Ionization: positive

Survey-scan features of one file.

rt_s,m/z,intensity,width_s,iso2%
949,731.498,8.6e1,5,-
949,779.528,5.4e1,5,-
949,663.388,4.1e1,6,-
949,555.522,3.6e1,5,-
950,804.498,7.6e1,6,-
950,792.495,4.7e1,8,-
950,719.416,3.8e1,4,-
950,706.448,3.6e1,3,-
950,780.536,1.3e2,9,-
950,771.518,7.1e1,4,-
950,969.585,5.2e1,15,-
950,391.283,4.9e1,20,-
950,852.588,4.3e1,5,-
950,770.584,3.2e1,7,-
951,738.551,1.0e2,6,-
951,563.468,4.2e1,7,-
951,435.288,3.7e1,5,-
951,629.469,3.3e1,5,-
951,850.573,3.1e1,4,-
951,589.482,1.3e2,8,-
951,742.547,7.1e1,5,-
951,843.468,6.5e1,4,-
951,625.455,5.7e1,4,-
951,799.510,5.0e1,2,-
951,749.512,3.7e1,3,-
951,617.522,3.1e1,5,-
952,583.433,1.1e2,11,-
952,769.562,8.0e1,10,-
952,584.446,5.5e1,3,-
952,703.419,3.5e1,4,-
952,900.552,3.4e1,4,-
952,934.640,1.1e2,7,-
952,554.517,1.0e2,13,-
952,802.476,5.0e1,8,-
952,563.475,4.3e1,5,-
952,311.240,3.8e1,8,-
952,907.587,3.7e1,6,-
952,486.258,3.6e1,3,-
953,843.480,6.3e1,6,-
953,765.475,6.0e1,3,-
953,963.608,5.9e1,13,-
953,794.532,5.3e1,5,-
953,701.426,3.7e1,4,-
953,967.559,3.4e1,4,-
953,170.096,3.0e1,14,-
953,730.501,1.3e2,30,-
953,747.483,1.2e2,8,-
953,758.568,1.0e2,12,-
953,690.476,1.0e2,12,-
953,830.501,9.9e1,6,-
953,801.462,8.6e1,4,-
953,865.486,7.6e1,18,-
953,707.460,7.5e1,12,-
953,940.590,6.9e1,9,-
953,651.441,6.3e1,20,-
953,674.448,5.2e1,7,-
953,905.520,4.5e1,4,-
953,861.511,4.4e1,5,-
953,641.292,3.5e1,6,-
953,718.577,3.2e1,11,-
953,603.458,3.2e1,6,-
953,363.248,3.1e1,9,-
954,655.276,5.6e1,5,-
954,805.501,4.4e1,3,-
954,725.414,4.2e1,5,-
954,962.602,3.2e1,5,-
954,143.960,3.1e1,24,-
954,742.531,7.3e1,2,-
954,731.493,7.1e1,9,-
954,585.443,6.3e1,9,-
954,507.402,4.3e1,4,-
954,779.539,4.2e1,6,-
954,545.417,3.5e1,4,-
954,812.532,3.2e1,4,-
954,586.437,3.1e1,5,-
954,550.631,3.0e1,6,-
955,866.530,6.9e1,13,-
955,685.246,6.8e1,6,-
955,733.445,6.3e1,6,-
955,687.270,4.5e1,7,-
955,836.580,4.6e1,3,-
955,741.405,4.3e1,5,-
955,652.262,4.2e1,7,-
955,648.419,3.2e1,6,-
955,527.384,3.2e1,4,-
956,808.564,1.3e2,6,-
956,636.263,1.3e2,4,-
956,653.266,1.1e2,5,-
956,335.260,8.1e1,7,-
956,906.579,7.4e1,7,-
956,958.650,4.4e1,13,-
956,681.261,3.5e1,5,-
956,487.266,3.5e1,4,-
956,704.415,3.1e1,10,-
956,593.496,8.4e1,9,-
956,507.410,6.2e1,11,-
956,352.317,4.9e1,7,-
956,505.363,4.5e1,3,-
956,567.408,4.5e1,5,-
956,905.512,4.1e1,9,-
956,753.282,3.9e1,4,-
956,703.263,3.5e1,5,-
957,754.543,9.5e1,5,-
957,661.301,8.1e1,4,-
957,665.413,7.0e1,6,-
957,602.447,5.4e1,9,-
957,689.422,4.7e1,3,-
957,686.432,3.8e1,4,-
957,723.423,3.6e1,5,-
957,672.288,3.5e1,6,-
957,616.417,9.0e1,7,-
957,871.513,8.5e1,12,-
957,655.287,7.1e1,5,-
957,631.402,7.0e1,6,-
957,602.436,5.8e1,5,-
957,912.552,5.3e1,14,-
957,945.552,3.7e1,8,-
957,282.278,3.4e1,10,-
957,434.282,3.3e1,4,-
957,182.127,3.3e1,5,-
957,646.279,3.3e1,5,-
957,927.528,3.0e1,3,-
958,615.411,1.2e2,6,-
958,650.434,1.1e2,12,-
958,313.274,1.1e2,13,-
958,649.411,1.0e2,7,-
958,316.205,8.3e1,6,-
958,381.245,6.9e1,6,-
958,315.191,6.2e1,7,-
958,343.222,4.5e1,5,-
958,341.214,3.8e1,6,-
958,382.251,3.2e1,3,-
958,335.258,1.1e2,8,-
958,435.292,1.1e2,5,-
958,451.285,1.0e2,5,-
958,315.197,6.2e1,4,-
958,452.292,5.2e1,5,-
958,467.283,5.1e1,5,-
958,666.410,4.6e1,4,-
958,832.497,4.5e1,5,-
958,289.181,4.1e1,5,-
958,237.153,3.6e1,5,-
958,956.590,3.6e1,10,-
958,487.259,3.1e1,6,-
958,847.454,3.1e1,2,-
959,645.276,9.1e1,6,-
959,486.262,4.7e1,12,-
959,681.406,4.5e1,8,-
959,467.367,4.2e1,8,-
959,221.155,3.9e1,6,-
959,291.197,3.9e1,6,-
959,661.423,6.6e1,4,-
959,589.475,3.4e1,4,-
960,911.541,1.0e2,17,-
960,660.434,8.0e1,5,-
960,102.075,5.4e1,18,-
960,489.349,3.3e1,7,-
960,383.362,5.5e1,8,-
960,547.431,4.9e1,11,-
960,689.448,3.3e1,4,-
961,313.271,8.7e1,4,-
961,786.475,7.6e1,4,-
961,955.584,5.2e1,4,-
961,467.377,4.3e1,9,-
961,707.469,3.8e1,6,-
961,962.620,3.1e1,4,-
961,648.421,3.1e1,7,-
962,829.485,7.0e1,3,-
962,543.377,4.0e1,4,-
963,828.494,9.4e1,6,-
963,745.432,8.8e1,6,29
963,890.582,5.2e1,4,-
963,503.340,4.9e1,6,-
963,820.538,4.6e1,5,-
963,688.434,3.9e1,6,-
963,833.518,3.8e1,4,-
963,834.571,7.7e1,4,-
963,705.400,7.1e1,5,-
963,871.501,5.7e1,5,-
963,177.053,5.0e1,12,-
963,426.395,3.8e1,4,-
964,967.563,3.1e1,6,-
964,754.531,1.2e2,8,-
964,783.573,5.3e1,9,-
964,955.568,3.8e1,4,-
964,489.360,3.0e1,7,-
965,584.416,3.2e1,7,-
965,646.386,3.0e1,3,-
965,571.472,5.5e1,4,-
965,599.421,4.8e1,3,-
965,760.505,4.4e1,9,-
965,584.404,3.6e1,5,-
965,188.958,3.4e1,3,-
965,832.482,3.3e1,5,-
966,383.367,8.1e1,9,-
966,144.984,5.7e1,75,-
966,758.573,5.2e1,11,-
966,804.533,4.8e1,6,-
966,765.465,4.6e1,7,-
966,755.513,6.6e1,7,-
